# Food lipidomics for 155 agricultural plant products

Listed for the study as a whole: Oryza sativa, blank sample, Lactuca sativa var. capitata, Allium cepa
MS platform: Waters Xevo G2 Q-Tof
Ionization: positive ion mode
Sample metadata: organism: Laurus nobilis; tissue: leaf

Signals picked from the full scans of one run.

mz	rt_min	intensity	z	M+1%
1062.7593	8.83	4.5e2	-	-
1001.8530	8.83	4.3e2	-	-
231.2098	8.83	4.2e2	-	-
1063.9071	8.86	1.7e3	-	-
893.8116	8.86	1.6e3	1	52
1064.9240	8.86	1.4e3	-	-
111.0939	8.86	5.1e2	-	-
918.8388	8.88	1.6e3	-	-
700.6709	8.88	1.3e3	-	-
705.6522	8.88	8.6e2	-	-
915.8208	8.88	7.9e2	-	-
201.1610	8.88	7.1e2	-	-
961.8568	8.88	5.9e2	-	-
339.3044	8.88	5.3e2	-	-
682.6267	8.88	4.3e2	-	-
1040.9189	8.88	3.8e2	-	-
409.3854	8.92	1.5e3	-	-
562.5368	8.92	1.3e3	-	-
939.8660	8.92	4.9e2	-	-
1009.8291	8.92	4.7e2	-	-
325.2871	8.92	4.6e2	-	-
1055.9704	8.92	3.9e2	-	-
796.7215	8.92	3.8e2	-	-
733.6537	8.94	1.7e3	-	-
766.6905	8.94	1.2e3	-	-
170.1303	8.94	1.0e3	-	-
271.2396	8.94	8.2e2	-	-
257.2254	8.94	8.2e2	-	-
203.1786	8.94	7.5e2	-	-
189.1623	8.94	4.5e2	-	-
1066.9563	8.94	3.9e2	-	-
842.7825	8.96	2.0e3	-	-
395.3666	8.96	1.4e3	1	35
963.8841	8.96	8.1e2	-	-
313.2873	8.96	7.7e2	-	-
688.4874	8.96	7.4e2	-	-
217.1979	8.96	6.3e2	-	-
713.5601	8.96	6.3e2	-	-
191.1801	8.96	5.4e2	-	-
135.1160	8.96	5.3e2	-	-
285.2539	8.96	4.9e2	-	-
529.4721	8.96	4.6e2	-	-
974.8966	8.96	4.0e2	-	-
999.9207	8.99	1.5e3	-	-
692.5144	8.99	1.3e3	-	-
880.7910	8.99	1.2e3	-	-
1373.2054	8.99	1.2e3	1	64
994.8702	8.99	1.1e3	-	-
781.5059	8.99	1.0e3	1	43
690.4962	8.99	9.7e2	-	-
990.8187	8.99	9.5e2	-	-
802.7426	8.99	9.5e2	-	-
188.9568	8.99	9.3e2	-	-
1015.8772	8.99	8.1e2	-	-
992.9020	8.99	7.3e2	-	-
938.8840	8.99	7.2e2	-	-
920.8281	8.99	5.1e2	-	-
147.1157	8.99	3.9e2	-	-
879.7985	9.01	1.8e3	-	-
395.3623	9.01	1.6e3	-	-
838.7762	9.01	1.6e3	1	42
706.6402	9.01	1.5e3	-	-
720.6615	9.01	1.4e3	1	61
993.8620	9.01	9.3e2	-	-
1026.9117	9.01	7.0e2	-	-
675.6177	9.01	6.7e2	-	-
693.5013	9.01	6.2e2	-	-
543.4949	9.01	4.8e2	-	-
783.5174	9.01	4.5e2	-	-
714.4948	9.01	3.8e2	-	-
279.1602	9.01	3.7e2	-	-
546.5055	9.03	2.4e3	-	-
170.1280	9.03	1.1e3	-	-
1009.8733	9.03	7.1e2	-	-
964.8903	9.03	6.3e2	-	-
966.8635	9.03	5.6e2	-	-
681.6168	9.03	5.2e2	-	-
1027.9648	9.03	5.2e2	-	-
427.3791	9.03	4.0e2	-	-
1051.9545	9.05	2.2e3	-	-
904.8270	9.05	2.0e3	1	47
999.9324	9.05	1.6e3	-	-
1034.8072	9.05	7.9e2	-	-
832.7775	9.05	5.2e2	-	-
129.1038	9.05	4.5e2	-	-
864.7916	9.06	2.4e3	1	69
1014.9463	9.06	1.1e3	-	-
1034.8370	9.06	9.7e2	-	-
978.8161	9.06	6.7e2	-	-
1101.8044	9.06	6.7e2	-	-
393.3435	9.06	4.2e2	-	-
987.8427	9.08	1.8e3	1	70
190.9563	9.08	1.0e3	-	-
1036.9022	9.08	6.8e2	-	-
1025.9293	9.08	6.6e2	-	-
1016.8797	9.08	6.3e2	-	-
339.2952	9.08	5.8e2	-	-
1092.9516	9.08	4.0e2	-	-
864.8182	9.09	1.3e3	-	-
707.6454	9.09	7.9e2	-	-
1101.7833	9.09	5.7e2	-	-
1082.9670	9.09	4.9e2	-	-
171.1479	9.09	4.0e2	-	-
905.8224	9.10	1.0e3	-	-
1089.9283	9.10	9.2e2	-	-
1080.9541	9.10	5.6e2	-	-
1014.9124	9.10	1.1e3	-	-
1090.9093	9.10	9.6e2	1	52
1054.9265	9.10	5.3e2	-	-
989.8447	9.10	5.0e2	-	-
855.7874	9.10	5.0e2	-	-
995.9067	9.10	4.2e2	-	-
1250.0574	9.10	4.1e2	-	-
536.4446	9.11	6.9e2	-	-
128.1051	9.11	6.2e2	-	-
716.6957	9.11	6.2e2	-	-
188.9527	9.11	6.0e2	-	-
427.3754	9.11	5.2e2	-	-
125.1055	9.11	4.4e2	-	-
1107.9268	9.11	7.7e2	-	-
1008.8675	9.11	4.9e2	-	-
1053.9628	9.12	1.8e3	-	-
149.9287	9.12	1.2e3	-	-
430.3777	9.12	1.0e3	-	-
871.5616	9.12	9.8e2	-	-
536.4357	9.12	6.9e2	1	42
1038.8578	9.12	6.0e2	-	-
938.8594	9.12	6.0e2	-	-
1014.8545	9.12	5.6e2	-	-
977.8936	9.12	1.6e3	-	-
914.7667	9.12	1.0e3	-	-
890.8269	9.12	9.0e2	-	-
149.0242	9.12	8.1e2	-	-
1090.9620	9.12	7.9e2	-	-
430.3682	9.12	7.9e2	-	-
790.7249	9.12	6.0e2	-	-
865.8196	9.12	4.6e2	-	-
1106.9132	9.13	1.1e3	-	-
746.6444	9.13	1.0e3	-	-
944.8526	9.13	9.5e2	-	-
171.1521	9.13	4.3e2	-	-
893.5422	9.13	4.0e2	-	-
1005.8744	9.13	3.8e2	-	-
1025.9119	9.13	7.0e2	-	-
1092.9745	9.13	5.8e2	-	-
129.1038	9.13	5.1e2	-	-
114.0910	9.13	5.1e2	-	-
766.6600	9.13	5.1e2	-	-
1263.0940	9.13	4.7e2	-	-
945.8402	9.13	4.6e2	-	-
871.8059	9.13	4.5e2	-	-
766.7148	9.13	4.0e2	-	-
170.1308	9.14	1.5e3	-	-
915.7571	9.14	6.6e2	-	-
755.7083	9.14	6.0e2	1	45
881.8034	9.14	4.8e2	-	-
1026.9538	9.14	4.0e2	-	-
712.6963	9.14	2.0e3	1	55
391.2825	9.14	1.5e3	-	-
680.6382	9.14	1.5e3	-	-
971.8863	9.14	7.3e2	-	-
996.9176	9.14	6.0e2	-	-
1037.9245	9.14	4.8e2	-	-
427.3804	9.14	4.4e2	-	-
1050.9649	9.15	1.0e3	-	-
971.8451	9.15	7.2e2	-	-
1264.0543	9.15	5.9e2	-	-
1094.9338	9.15	5.8e2	1	76
183.1479	9.15	5.3e2	-	-
893.5285	9.15	3.8e2	-	-
870.8068	9.16	2.1e3	-	-
869.8033	9.16	1.6e3	-	-
1004.9127	9.16	1.1e3	-	-
790.7395	9.16	1.0e3	-	-
833.7320	9.16	8.5e2	-	-
981.8351	9.18	9.0e2	-	-
169.1335	9.18	8.9e2	-	-
1067.7219	9.18	8.0e2	-	-
1004.9264	9.18	7.4e2	-	-
750.6826	9.18	4.0e2	-	-
1015.9251	9.18	4.0e2	-	-
1055.9522	9.20	1.2e3	1	67
890.8118	9.20	1.0e3	1	74
695.6585	9.20	6.8e2	-	-
884.8069	9.20	4.8e2	-	-
896.8160	9.20	4.3e2	-	-
128.1088	9.20	4.1e2	-	-
353.3190	9.20	4.0e2	-	-
1007.8756	9.22	1.8e3	-	-
1006.8679	9.22	1.5e3	-	-
1065.9605	9.22	1.4e3	-	-
852.7956	9.22	1.1e3	1	52
967.8189	9.22	9.9e2	-	-
1008.8609	9.22	8.5e2	-	-
1096.9305	9.22	7.3e2	-	-
677.6175	9.22	7.1e2	-	-
1263.0416	9.22	5.6e2	-	-
1009.8967	9.22	3.8e2	-	-
1108.9164	9.24	2.3e3	1	86
1062.8847	9.24	2.0e3	-	-
